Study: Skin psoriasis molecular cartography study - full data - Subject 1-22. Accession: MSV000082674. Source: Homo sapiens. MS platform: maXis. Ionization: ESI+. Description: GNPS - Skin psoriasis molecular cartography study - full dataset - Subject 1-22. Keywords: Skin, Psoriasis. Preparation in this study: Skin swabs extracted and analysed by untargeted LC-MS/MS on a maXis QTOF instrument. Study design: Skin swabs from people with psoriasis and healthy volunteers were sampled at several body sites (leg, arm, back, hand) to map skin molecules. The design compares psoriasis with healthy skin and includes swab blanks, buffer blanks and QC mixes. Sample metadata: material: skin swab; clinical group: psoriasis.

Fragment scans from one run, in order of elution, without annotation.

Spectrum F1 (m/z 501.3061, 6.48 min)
          mz         Int.
    113.1338         17.7
    177.1198         17.7
    179.1044         17.3
    209.1151         15.5
    239.1506         15.8
    301.2750         19.8
    331.2041         16.7
    333.3035         15.5
    399.2264         15.2
    421.3554        100.0
    422.3609         20.1
    445.2713         14.9
    451.1971         23.8
    485.2832         15.5

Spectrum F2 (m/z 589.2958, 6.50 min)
          mz         Int.
    133.0847         16.4
    141.0865         11.6
    177.1104         13.2
    183.1044         11.4
    274.9948         11.2
    283.1767         14.3
    375.2403         11.0
    401.2833         10.8
    431.2807         11.0
    434.2594         12.0
    463.1862         10.8
    469.3443         12.0
    509.4148         12.2
    589.2920        100.0

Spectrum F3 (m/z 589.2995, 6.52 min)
          mz         Int.
     87.0413         12.9
     96.0167         15.7
    125.1330         15.7
    126.1031         11.4
    151.1049         11.4
    168.0356         17.5
    189.1655         12.0
    233.1654         13.5
    305.0443         18.1
    325.2390         15.1
    342.9436         11.4
    346.9918         15.3
    387.2293         11.4
    589.2928        100.0

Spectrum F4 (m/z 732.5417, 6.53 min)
          mz         Int.
    133.0858         29.3
    133.1057         12.5
    134.0871         10.3
    177.1093         12.7
    178.1050         12.5
    205.1405          9.9
    213.1096          9.8
    225.1023         11.0
    283.1707         17.7
    313.2153         10.9
    435.3182         11.2
    487.3638         10.7
    715.4989          9.9
    732.5366        100.0

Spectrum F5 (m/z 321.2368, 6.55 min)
          mz         Int.
    171.1342         12.2
    183.1734         16.5
    249.0753         13.1
    302.1129         13.8
    319.1662         11.6
    319.2550          8.0
    321.2400        100.0

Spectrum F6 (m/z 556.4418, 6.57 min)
          mz         Int.
    133.0839         14.6
    177.1108         19.7
    223.1589          5.4
    228.1319          6.0
    243.2204          6.0
    301.2761          5.3
    371.2261         10.4
    372.2269          6.4
    385.1762          9.4
    537.4205          5.5
    539.4119         37.4
    540.4142          9.1
    541.4184          7.3
    556.4465        100.0

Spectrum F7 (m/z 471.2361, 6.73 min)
          mz         Int.
    173.1360          9.1
    195.0967          6.9
    195.1160         10.2
    196.1303          9.3
    207.0171          5.9
    299.2631          7.0
    303.2308          6.4
    333.0051          6.6
    349.2462          7.7
    413.2173          8.6
    451.2305          7.7
    468.3500          7.6
    469.2048          6.6
    471.2389        100.0

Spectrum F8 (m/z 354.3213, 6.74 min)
          mz         Int.
     97.0116         13.2
    100.0700         16.5
    117.0529         12.6
    169.1206         11.2
    203.1755         11.9
    209.2260         12.1
    241.1221         10.2
    296.2696         10.4
    313.2907         32.3
    314.2944         12.5
    331.2990        100.0
    332.3062         47.6
    349.3085         17.1
    354.3177         84.8

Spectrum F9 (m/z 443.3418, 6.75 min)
          mz         Int.
    131.0300         14.3
    143.1465         14.6
    173.1025         18.0
    177.0880         13.1
    213.1226         16.3
    243.1323         15.1
    259.1683         12.0
    269.1317         16.0
    271.2263         15.4
    315.1965         19.1
    347.3203         16.9
    364.3400         22.9
    441.3192         12.9
    443.3374        100.0

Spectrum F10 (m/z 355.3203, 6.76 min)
          mz         Int.
     99.0627         10.2
    117.0736         16.7
    137.1339         12.4
    170.1083         12.0
    231.1994         11.3
    270.1199         12.8
    293.2773         17.4
    313.2940         21.7
    331.3023        100.0
    332.3093         20.4
    349.2988         12.8
    353.2800          8.7
    353.3786         11.7
    355.3192         40.9

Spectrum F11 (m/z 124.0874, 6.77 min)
          mz         Int.
    107.0568          2.7
    124.0864        100.0

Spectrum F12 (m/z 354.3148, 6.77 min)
          mz         Int.
     95.0893         11.2
     99.0620         10.5
    113.0939         12.3
    135.0862         10.7
    195.1320         14.1
    203.1848         13.0
    209.1875          9.6
    251.2726          9.7
    263.2442         11.2
    331.3015        100.0
    332.3032         24.3
    333.2975         12.6
    349.3156         14.9
    354.3152         65.8

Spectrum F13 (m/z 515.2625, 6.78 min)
          mz         Int.
     99.0797          8.2
    133.0963          7.0
    144.9404          7.1
    201.1616          7.4
    217.1583          6.8
    239.1550          7.5
    243.2045          9.8
    331.2110          6.9
    381.1773          6.9
    481.4297          9.7
    513.3110          6.8
    513.3726         15.2
    513.4617         10.5
    515.2593        100.0

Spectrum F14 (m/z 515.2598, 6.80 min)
          mz         Int.
     88.0489         11.3
    195.1759          6.4
    231.1278          7.5
    247.1387          6.0
    285.2209          6.6
    383.1971          4.5
    386.2991          6.4
    395.3276          4.5
    397.2657         11.5
    411.2900          5.4
    453.2953          5.3
    471.1865          5.2
    513.3643         11.5
    515.2620        100.0

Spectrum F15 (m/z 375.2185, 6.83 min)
          mz         Int.
     81.0679          6.9
    195.1194         22.7
    222.0735         22.2
    288.1703         19.9
    295.2666        100.0
    296.2821          8.3
    328.8369         23.6
    352.2026          8.3

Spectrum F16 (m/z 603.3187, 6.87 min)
          mz         Int.
     99.0415          3.4
    100.0906          2.7
    101.0576          2.3
    175.0908          2.5
    249.1227          2.8
    287.1408          3.0
    321.2060          2.6
    349.3085          2.6
    351.1821          2.5
    415.2660          3.7
    483.3598          4.2
    524.3546          3.7
    570.3058          3.1
    603.3142        100.0

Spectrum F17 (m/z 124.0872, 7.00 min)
          mz         Int.
    123.0906         20.5
    124.0346         20.8
    124.0865        100.0

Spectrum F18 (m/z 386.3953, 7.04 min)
          mz         Int.
     95.0849         74.1
    171.1196         43.6
    186.1414         22.2
    190.1126         38.9
    195.0860         29.6
    255.2731         48.2
    267.1151         44.4
    323.0412         51.9
    325.3610         25.9
    347.9966         41.7
    349.2756         31.5
    366.3244         24.1
    368.3922        100.0
    369.3904         18.5

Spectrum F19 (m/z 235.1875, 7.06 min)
          mz         Int.
     86.0955        100.0
    150.0681         38.0
    150.9335         21.5
    179.1092         33.5
    201.0766         36.7
    217.1586         10.1
    217.2012         33.5
    219.2107         27.2

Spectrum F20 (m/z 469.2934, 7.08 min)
          mz         Int.
     83.0839         78.7
    105.0683         63.9
    143.0702        100.0
    195.1692         59.0
    203.1845         75.4
    223.1305         81.9
    253.1475         93.4
    276.0620         65.6
    303.1455         75.4
    307.3047         90.2
    392.3013         88.5
    425.2722         78.7
    449.3572         98.4
    467.3573         68.9

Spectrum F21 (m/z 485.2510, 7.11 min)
          mz         Int.
     91.0512          7.5
     99.0425         11.1
    195.1159         12.1
    212.0432          7.2
    246.1379          6.7
    263.1497         13.2
    289.1523         11.7
    313.2749          6.9
    331.1356          8.8
    338.2713          9.0
    380.8652          8.5
    426.2996          8.2
    483.3583          9.9
    485.2514        100.0

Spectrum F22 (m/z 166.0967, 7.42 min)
          mz         Int.
    124.0853         21.9
    125.0693          6.8
    148.0907          7.3
    166.0972        100.0

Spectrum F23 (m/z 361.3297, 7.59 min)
          mz         Int.
     89.0609         33.4
    109.0983          6.8
    113.1314          7.1
    127.1454          6.7
    133.0844         47.6
    151.0973        100.0
    152.0912          7.5
    185.1527          8.3
    212.2455          8.3
    233.1145          7.9
    293.0879          7.4
    299.2872         10.0
    341.3024         22.4
    361.3269         61.0

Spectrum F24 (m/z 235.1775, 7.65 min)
          mz         Int.
     86.0990        100.0
    190.0180         78.9
    194.1267         60.6

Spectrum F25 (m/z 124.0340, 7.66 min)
          mz         Int.
    123.0902         14.3
    124.0382         12.4
    124.0878        100.0

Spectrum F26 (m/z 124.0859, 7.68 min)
          mz         Int.
    123.0932          4.1
    124.0397          8.5
    124.0857        100.0
    124.1532          1.3

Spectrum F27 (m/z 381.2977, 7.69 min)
          mz         Int.
    186.0692         11.0
    189.1683         14.3
    255.0407          5.2
    265.1645          4.3
    361.3516          6.9
    365.3011          7.3
    379.2001          2.9
    379.2403          4.0
    379.3000          7.2
    381.3013        100.0

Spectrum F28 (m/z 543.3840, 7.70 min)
          mz         Int.
    133.0813          7.2
    165.1211         13.5
    184.9587          6.9
    219.0450          8.9
    223.1312          8.9
    235.1402          8.1
    245.1295          8.5
    266.9897          6.8
    318.0073          9.5
    319.2468         10.0
    429.2880          6.6
    449.3321          6.4
    527.3500          6.9
    543.3863        100.0

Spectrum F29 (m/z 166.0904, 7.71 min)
          mz         Int.
    120.0797         56.3
    123.0926         67.2
    124.0900        100.0

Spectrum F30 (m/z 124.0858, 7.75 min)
          mz         Int.
    123.0894          5.1
    123.1050          2.1
    124.0382         11.1
    124.0881        100.0

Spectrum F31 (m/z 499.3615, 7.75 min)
          mz         Int.
     81.0669          6.1
    110.1051          6.9
    217.1386         10.6
    221.1542          5.4
    227.1232          7.6
    257.1078          5.3
    313.2746          5.6
    321.1166          5.2
    381.2817         15.4
    483.3752          6.4
    496.3620          7.8
    497.3510          5.9
    497.3883          6.0
    499.3625        100.0

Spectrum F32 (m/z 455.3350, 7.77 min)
          mz         Int.
    119.0836          6.2
    137.0947          6.9
    179.1830          6.5
    191.1815          5.9
    217.1586          6.5
    233.0513          6.3
    239.2350          6.4
    247.1633         13.0
    251.1634          6.0
    282.3216          5.3
    369.1292          5.9
    396.3410          8.4
    404.9641          6.3
    455.3365        100.0

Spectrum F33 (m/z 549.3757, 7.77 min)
          mz         Int.
    133.0872         85.5
    165.1273         76.4
    177.1120         56.6
    212.0323         90.8
    220.0971         68.4
    231.1528         98.7
    279.1427         44.8
    293.1819         69.7
    383.2085         44.8
    469.3654         40.8
    494.0110         63.2
    528.4706         54.0
    547.2890         86.8
    547.3737        100.0

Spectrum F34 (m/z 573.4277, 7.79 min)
          mz         Int.
     97.0646          5.1
    117.0855          4.4
    125.0804          4.8
    143.0677          5.6
    161.1274          5.7
    231.0780          4.7
    273.1414          4.1
    283.2423          5.5
    305.0700          4.3
    309.0609          4.9
    390.1947          5.5
    395.3309          4.6
    418.2594          4.8
    573.4309        100.0

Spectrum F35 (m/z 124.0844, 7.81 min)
          mz         Int.
    108.0534          3.5
    124.0862        100.0

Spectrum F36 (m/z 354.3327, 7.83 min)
          mz         Int.
     95.0164          8.5
     97.0510          6.1
     97.1001         12.0
     99.0610         15.6
    101.0439          4.4
    117.0715          9.0
    125.1279          4.4
    131.0833          5.9
    251.2771          6.7
    295.2816          4.8
    313.2933         23.2
    331.3027        100.0
    332.3067         26.7
    339.2769          4.5

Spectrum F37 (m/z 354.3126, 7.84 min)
          mz         Int.
     93.0357          3.1
    117.0731          5.1
    131.0878          4.6
    139.1520          4.0
    153.0935          3.2
    313.2942         27.3
    314.2989          3.3
    315.3003          3.9
    331.3019        100.0
    332.3025         25.4
    333.3032         10.0
    349.3078         10.2
    354.3174         96.3

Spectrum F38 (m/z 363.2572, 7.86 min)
          mz         Int.
    149.0237        100.0
    150.0276         25.2
    159.1195         30.2
    168.0357         26.1
    195.1139         29.3
    205.0870         49.6
    206.0873         15.8
    223.0997         20.3
    237.0110         23.4
    247.1345         16.2
    265.1474         33.8
    295.1553         18.0
    330.1986         23.4
    363.2599         34.2

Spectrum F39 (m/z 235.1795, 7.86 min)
          mz         Int.
     86.1016         26.2
    235.1780        100.0

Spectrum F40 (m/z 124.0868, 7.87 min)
          mz         Int.
    123.0927          9.5
    123.9616          1.5
    124.0389          8.5
    124.0863        100.0

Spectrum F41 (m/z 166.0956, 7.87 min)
          mz         Int.
     82.0271          5.9
    107.0594          3.5
    120.9710          3.9
    124.0914          1.8
    126.1017          4.8
    148.0863          4.5
    166.0980        100.0

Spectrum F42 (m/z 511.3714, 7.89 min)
          mz         Int.
     95.0863         33.3
    119.0868         40.1
    163.1454         56.7
    177.1615         69.4
    183.1023         34.1
    187.1521         36.9
    189.1656         32.9
    191.1814         64.3
    203.1801         54.3
    237.1228         36.5
    249.1822         34.5
    263.2048         34.5
    451.3557        100.0
    453.3716         50.8

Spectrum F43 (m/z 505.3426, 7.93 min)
          mz         Int.
     99.0783          4.3
    123.0784          4.6
    147.0494          4.1
    151.0741          4.5
    217.1458          4.5
    219.1200          3.0
    298.9909          2.8
    441.9792          3.6
    447.3472          4.1
    502.4189          5.0
    503.3508          7.3
    503.3923          3.7
    503.5128          3.4
    505.3473        100.0

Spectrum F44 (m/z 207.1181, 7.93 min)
          mz         Int.
    105.0408         29.9
    150.0589         29.4
    165.1089        100.0

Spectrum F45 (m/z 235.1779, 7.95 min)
          mz         Int.
     86.0928          9.1
    175.0733          7.9
    235.1803        100.0

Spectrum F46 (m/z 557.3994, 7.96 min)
          mz         Int.
    179.1752          7.8
    187.0435          8.0
    227.1395         11.0
    275.0858          6.5
    281.1778         13.0
    283.1518          7.7
    299.0681          9.7
    307.2001          9.5
    338.3105          9.5
    351.2981          8.3
    424.3536          7.3
    519.2596         11.2
    521.3795         13.7
    557.4021        100.0

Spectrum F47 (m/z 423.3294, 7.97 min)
          mz         Int.
     91.0525         14.4
    149.0199         13.0
    199.1591         10.8
    203.1803         15.2
    205.1918         10.4
    209.0761          9.8
    213.1661         13.8
    227.1755         13.4
    267.1716         14.2
    323.2357         16.6
    389.3401         10.2
    421.2247         15.0
    421.3911         13.2
    423.3269        100.0

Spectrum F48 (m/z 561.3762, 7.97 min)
          mz         Int.
     99.0414          9.2
    155.1026          8.0
    171.0993         11.3
    174.0927         14.4
    233.1176         10.8
    249.1085          7.7
    306.2124         10.5
    356.1821          7.5
    404.1679          7.0
    405.2202          7.9
    481.2580         10.8
    558.4286          7.0
    559.4149         23.3
    561.3826        100.0

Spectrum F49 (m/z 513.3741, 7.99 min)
          mz         Int.
    136.0526          6.1
    166.0981          7.1
    182.1700          5.5
    209.1125          9.9
    213.1164          4.4
    218.1201          5.0
    231.1211          7.7
    245.1473          4.6
    280.1345          5.0
    297.2135          4.5
    298.2182          7.2
    397.2858          5.3
    475.3088          4.5
    513.3746        100.0

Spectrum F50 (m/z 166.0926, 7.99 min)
          mz         Int.
    107.0588         37.7
    124.0856        100.0

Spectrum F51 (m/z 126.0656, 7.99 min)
          mz         Int.
    116.9725         14.2
    126.0647        100.0

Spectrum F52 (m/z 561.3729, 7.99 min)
          mz         Int.
    175.1504         12.9
    191.1194         14.3
    249.1077         13.8
    251.1302         18.4
    263.1613         18.7
    264.1587         12.6
    297.1342         11.4
    307.2084         11.9
    311.1404         10.7
    459.3450         10.9
    480.2206         11.7
    559.3942         16.5
    559.5174         13.4
    561.3796        100.0

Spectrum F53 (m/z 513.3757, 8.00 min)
          mz         Int.
    107.0856          5.1
    157.0501          5.0
    168.0370          8.6
    173.1558          4.5
    191.1839          5.0
    209.1156          3.9
    227.1316          3.9
    231.1157          6.2
    296.1935          4.2
    342.3010          4.7
    392.1522          4.8
    411.2282          4.6
    463.3753          4.5
    513.3721        100.0

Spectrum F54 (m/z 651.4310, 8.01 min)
          mz         Int.
     97.1006          8.3
    117.0877          8.9
    118.0930         11.0
    189.0690          7.0
    211.0495          7.1
    241.2515          7.3
    320.9424          6.7
    393.2379          7.0
    474.7807         10.0
    505.3523         10.6
    505.3796          7.7
    649.4429         14.1
    649.4846          7.5
    651.4384        100.0

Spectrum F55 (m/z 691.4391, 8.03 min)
          mz         Int.
    101.0978          6.2
    117.0909         10.0
    123.0455          5.2
    166.1280          8.3
    175.1293          9.1
    209.0829         12.7
    210.0792          6.1
    233.1680          7.1
    249.1051          5.4
    435.1973          6.6
    503.3208          7.7
    505.3538          5.1
    689.4446         14.5
    691.4400        100.0

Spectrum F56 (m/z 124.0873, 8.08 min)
          mz         Int.
     83.0552          1.8
    124.0863        100.0

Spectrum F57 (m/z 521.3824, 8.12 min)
          mz         Int.
    116.0850         10.0
    140.0722         10.0
    162.9056         16.5
    181.0879         15.6
    209.1253          7.0
    210.1141         12.6
    270.3169         11.7
    277.1054          7.8
    397.2528          7.8
    414.2934          7.6
    483.7074          8.5
    507.4087         12.4
    519.3599         18.9
    521.3853        100.0

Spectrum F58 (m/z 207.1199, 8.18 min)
          mz         Int.
    124.0881         17.9
    165.1142        100.0
    181.0540         12.6
    190.0969         17.2

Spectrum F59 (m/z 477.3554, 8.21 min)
          mz         Int.
    156.1111         26.6
    161.1251         26.6
    168.0470         12.4
    223.1761         20.0
    419.2282          6.5
    421.2438         11.0
    474.3157         18.6
    477.3583        100.0

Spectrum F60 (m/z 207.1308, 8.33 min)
          mz         Int.
    147.0613         16.1
    165.0831         18.9
    165.1099        100.0
    166.1206         18.2
    173.0232         18.6
    180.0781         27.1
